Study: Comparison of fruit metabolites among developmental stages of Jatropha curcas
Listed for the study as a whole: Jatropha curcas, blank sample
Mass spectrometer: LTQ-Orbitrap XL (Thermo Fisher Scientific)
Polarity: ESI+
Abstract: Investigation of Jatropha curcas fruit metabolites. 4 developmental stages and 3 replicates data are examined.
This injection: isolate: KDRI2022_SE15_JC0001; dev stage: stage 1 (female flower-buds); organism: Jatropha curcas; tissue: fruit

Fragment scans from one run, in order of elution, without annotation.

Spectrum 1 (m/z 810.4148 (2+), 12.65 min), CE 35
680.1152 100
722.6588 26
736.3715 98
737.0050 70
788.0342 26
801.9498 67
1065.4944 15
1164.4629 34
1165.4275 18
1221.4949 15

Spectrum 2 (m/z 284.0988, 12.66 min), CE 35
152.0468 100

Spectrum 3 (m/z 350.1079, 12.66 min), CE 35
171.0580 15
180.1598 4
315.2564 2
332.3029 33
332.9357 100

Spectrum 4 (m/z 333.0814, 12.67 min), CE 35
127.0214 3
153.0595 2
171.0589 100
314.9375 15

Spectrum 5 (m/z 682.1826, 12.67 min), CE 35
315.2103 5
325.0139 6
332.0240 6
332.8980 45
349.1350 18
349.9714 100
494.4085 7
662.3015 4
663.5483 6
664.3555 19

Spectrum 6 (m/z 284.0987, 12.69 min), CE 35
152.0365 100

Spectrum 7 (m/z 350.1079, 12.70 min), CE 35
171.1464 10
180.0359 3
315.0408 2
331.1099 2
332.7648 100

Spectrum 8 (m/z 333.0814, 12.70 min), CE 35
127.1192 2
171.1557 100
314.9865 13

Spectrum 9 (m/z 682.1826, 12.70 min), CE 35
315.2228 6
332.1244 11
332.7828 54
349.1225 26
349.9651 100
493.8827 7
494.6907 8
549.5609 4
663.2951 11
664.1596 27

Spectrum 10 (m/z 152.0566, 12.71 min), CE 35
109.0585 6
110.0738 16
124.0844 3
134.0838 5
135.0003 100

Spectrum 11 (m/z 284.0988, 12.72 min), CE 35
152.0460 100

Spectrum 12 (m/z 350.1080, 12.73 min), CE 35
171.0986 16
180.1578 4
315.0876 3
332.2306 28
332.8758 100

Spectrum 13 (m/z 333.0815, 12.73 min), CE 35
127.0577 3
153.0518 2
171.1260 100
314.9625 14

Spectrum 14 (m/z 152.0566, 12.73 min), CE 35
89.0317 18
95.0391 4
107.0482 9
109.0705 6
110.0838 16
123.1577 5
124.9192 31
133.1124 25
135.0106 100
136.0563 5

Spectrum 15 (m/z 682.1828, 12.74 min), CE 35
349.6537 62
444.9017 54
510.8718 52
511.7485 47
518.7789 43
549.1159 77
602.4639 51
615.5812 87
663.2100 100
667.4088 58

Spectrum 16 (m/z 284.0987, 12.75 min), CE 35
152.0495 100

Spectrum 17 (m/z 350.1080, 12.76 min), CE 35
171.0494 11
180.0592 2
315.0699 2
331.3344 2
332.7428 100

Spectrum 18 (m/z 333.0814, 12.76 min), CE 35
127.0206 3
153.0324 2
171.0302 100
314.9657 14

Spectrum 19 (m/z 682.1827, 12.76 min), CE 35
315.0842 8
324.8499 4
332.3088 14
333.0190 34
349.8782 100
493.6834 2
494.4149 6
663.3289 5
664.3519 20

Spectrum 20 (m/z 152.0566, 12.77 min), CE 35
106.0629 2
109.0617 4
110.0733 16
111.0708 2
124.1235 3
134.1541 5
135.0099 100

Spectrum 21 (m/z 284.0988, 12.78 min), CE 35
152.0640 100

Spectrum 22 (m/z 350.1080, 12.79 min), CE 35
171.0443 13
180.1083 3
315.0754 3
332.2304 32
332.8646 100

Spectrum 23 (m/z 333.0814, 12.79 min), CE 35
127.1383 3
171.0391 100
314.9603 13

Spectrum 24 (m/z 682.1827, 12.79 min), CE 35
315.0541 8
333.1179 24
349.1537 7
349.9475 100
494.2100 5
494.8503 3
662.5400 4
663.5392 10
664.3045 14
666.9985 3

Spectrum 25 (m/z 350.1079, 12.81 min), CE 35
171.0913 14
180.0734 4
315.0847 3
332.0996 23
332.8779 100

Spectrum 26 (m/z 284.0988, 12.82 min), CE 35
152.0551 100
265.1760 3

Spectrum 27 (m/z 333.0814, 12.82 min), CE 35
127.1219 2
171.0654 100
314.3811 2
315.0313 12

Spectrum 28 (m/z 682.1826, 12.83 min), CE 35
315.0073 13
332.2003 5
332.9014 62
348.8178 18
350.0683 100
494.2027 8
510.8199 9
663.0589 22
664.2615 35
666.5995 7

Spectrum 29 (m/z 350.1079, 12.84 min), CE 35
171.0411 13
180.1857 3
315.0999 2
331.9409 12
332.8091 100

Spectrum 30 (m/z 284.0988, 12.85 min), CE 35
152.0588 100
247.1911 3
265.2228 7
266.7049 7

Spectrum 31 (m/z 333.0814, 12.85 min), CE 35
127.0554 3
153.1441 2
171.0506 100
199.1888 2
215.0283 6
231.1256 5
314.3777 3
315.0549 13

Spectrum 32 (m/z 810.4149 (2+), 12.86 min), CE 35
665.8625 17
679.8223 55
680.4734 59
736.3249 97
736.9791 100
788.0986 30
801.9545 76
1065.4573 17
1164.4666 39
1165.4227 22

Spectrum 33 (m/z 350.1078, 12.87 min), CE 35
171.0606 11
180.0740 3
315.1332 3
332.7622 100

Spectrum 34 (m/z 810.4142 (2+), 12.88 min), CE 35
665.8139 9
680.0491 51
681.0801 13
722.6137 14
736.5972 100
737.5888 17
788.0510 16
801.7191 15
1164.4443 19
1165.4866 11

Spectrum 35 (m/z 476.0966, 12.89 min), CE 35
244.0001 4
329.1197 12
330.0935 3
347.0230 100
348.0206 11
401.1333 10
458.1247 3

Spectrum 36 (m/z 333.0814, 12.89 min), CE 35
170.9867 100
187.0721 14
215.1118 59
216.1212 13
231.1344 48
232.2046 14
288.1668 6
289.2902 4
314.2527 20
315.1022 26

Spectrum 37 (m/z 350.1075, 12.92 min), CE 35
171.1357 12
180.0343 3
203.0706 2
315.1696 4
331.0678 6
332.2741 29
332.8855 100

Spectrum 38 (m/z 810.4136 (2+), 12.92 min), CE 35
679.8029 40
680.5059 48
723.0893 15
736.3665 100
737.0567 87
787.8042 16
788.6407 19
801.8227 43
1164.4454 29
1165.4637 18

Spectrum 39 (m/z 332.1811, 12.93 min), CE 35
118.0757 4
171.0492 9
187.1627 23
197.1662 4
199.0981 3
215.0994 100
219.1898 3
231.1311 88
288.1328 11
314.1601 29

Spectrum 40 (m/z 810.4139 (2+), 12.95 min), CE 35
666.1181 21
680.0765 73
681.0567 17
722.6494 21
736.3740 98
737.1107 100
788.0791 25
801.7692 39
1164.4988 32
1165.4753 18

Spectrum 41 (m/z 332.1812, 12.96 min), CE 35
147.0796 15
171.0085 24
187.1615 23
215.0708 100
216.1605 10
231.1574 94
232.1587 10
288.2357 12
314.1706 30
315.1417 10

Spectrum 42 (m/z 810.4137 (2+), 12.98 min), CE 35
666.1157 21
680.0949 76
681.0287 18
722.6176 19
736.3321 100
737.0795 98
788.6053 18
801.9596 45
1164.4135 32
1165.4919 19

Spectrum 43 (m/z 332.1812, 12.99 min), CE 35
118.0122 6
171.0815 8
187.1708 24
197.1155 5
215.0316 100
219.0462 6
226.9703 3
231.1355 90
288.1102 12
314.1653 33

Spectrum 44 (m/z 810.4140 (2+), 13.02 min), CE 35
665.8227 8
679.7964 25
680.6780 34
722.6756 13
736.6369 100
737.6255 19
788.0909 15
801.7505 24
1164.3910 17
1165.5050 11

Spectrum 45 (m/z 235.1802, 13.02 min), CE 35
86.0805 100
87.0914 6
151.0592 2
166.0774 13
221.0644 3

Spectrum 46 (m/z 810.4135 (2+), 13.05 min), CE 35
666.0947 12
679.8153 27
680.6125 33
722.5889 13
736.5859 100
737.5925 25
788.5729 11
801.8995 32
1164.4783 19
1165.5133 11

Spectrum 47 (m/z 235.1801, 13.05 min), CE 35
86.0887 100
87.0807 6
166.0894 14
194.8442 3
220.9725 3

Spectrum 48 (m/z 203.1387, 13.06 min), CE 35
86.0513 84
131.0748 2
147.1200 3
157.0240 100
161.1153 2
185.0528 13
186.1098 3

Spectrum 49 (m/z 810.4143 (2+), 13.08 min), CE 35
666.0284 18
680.0615 76
681.0080 15
722.5591 21
736.3203 77
737.0184 100
788.1505 24
801.7535 44
1164.4928 28
1165.5039 17

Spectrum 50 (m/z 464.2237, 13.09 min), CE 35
187.1834 6
215.0663 18
231.2036 12
239.1424 6
332.1571 100
347.1062 24
356.2089 14
363.1577 23
374.1479 7
446.1665 9

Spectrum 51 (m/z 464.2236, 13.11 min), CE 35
215.1152 18
231.1359 9
239.1105 6
332.1695 100
333.2264 13
347.1231 23
356.1125 10
363.1788 23
374.2224 7
446.2452 8

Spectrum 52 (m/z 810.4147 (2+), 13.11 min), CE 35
666.5593 8
679.7973 23
680.5250 29
722.5601 12
736.5928 100
737.4972 22
788.1332 18
802.1721 26
1164.4515 19
1165.5282 11

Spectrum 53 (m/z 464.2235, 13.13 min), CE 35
187.1316 6
215.0993 17
231.2204 10
332.1542 100
333.2406 14
347.0670 22
356.1266 12
363.1927 24
374.1978 6
446.2596 8

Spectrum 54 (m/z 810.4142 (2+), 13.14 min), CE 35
666.0748 20
680.0919 77
681.2043 18
736.3967 100
737.0604 91
788.0210 26
801.7402 25
1065.4041 14
1164.5144 37
1165.4905 16

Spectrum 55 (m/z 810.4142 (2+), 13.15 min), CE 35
666.1017 16
679.8178 25
680.5077 38
722.6437 16
736.6427 100
737.4669 24
788.1492 13
802.1732 54
1164.4153 18
1165.4644 16

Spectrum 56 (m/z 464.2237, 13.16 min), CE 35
187.1269 6
215.0489 19
231.1615 10
332.1661 100
333.2033 14
347.0697 21
356.1692 13
363.1704 22
374.1294 6
446.1510 8

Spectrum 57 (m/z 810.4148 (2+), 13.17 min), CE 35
666.0633 15
680.0683 52
680.9999 10
722.6703 12
736.5900 100
737.5950 16
787.9927 15
801.7055 14
1164.4384 18
1165.5372 12

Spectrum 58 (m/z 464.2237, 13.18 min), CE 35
187.1595 6
215.1393 20
231.1706 10
332.1796 100
333.1511 15
347.0628 23
356.1370 13
363.1692 21
374.1292 7
446.1300 8

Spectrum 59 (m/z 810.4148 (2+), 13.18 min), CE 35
666.2056 17
679.9042 27
680.6089 53
722.8123 17
736.7150 100
737.5390 33
788.2877 14
801.7600 16
802.4983 49
1165.4849 22

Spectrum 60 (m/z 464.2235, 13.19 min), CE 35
215.1018 21
231.1235 10
239.1622 5
332.1402 100
333.1438 13
347.0826 23
356.1177 14
363.1664 24
374.1145 6
446.2809 7
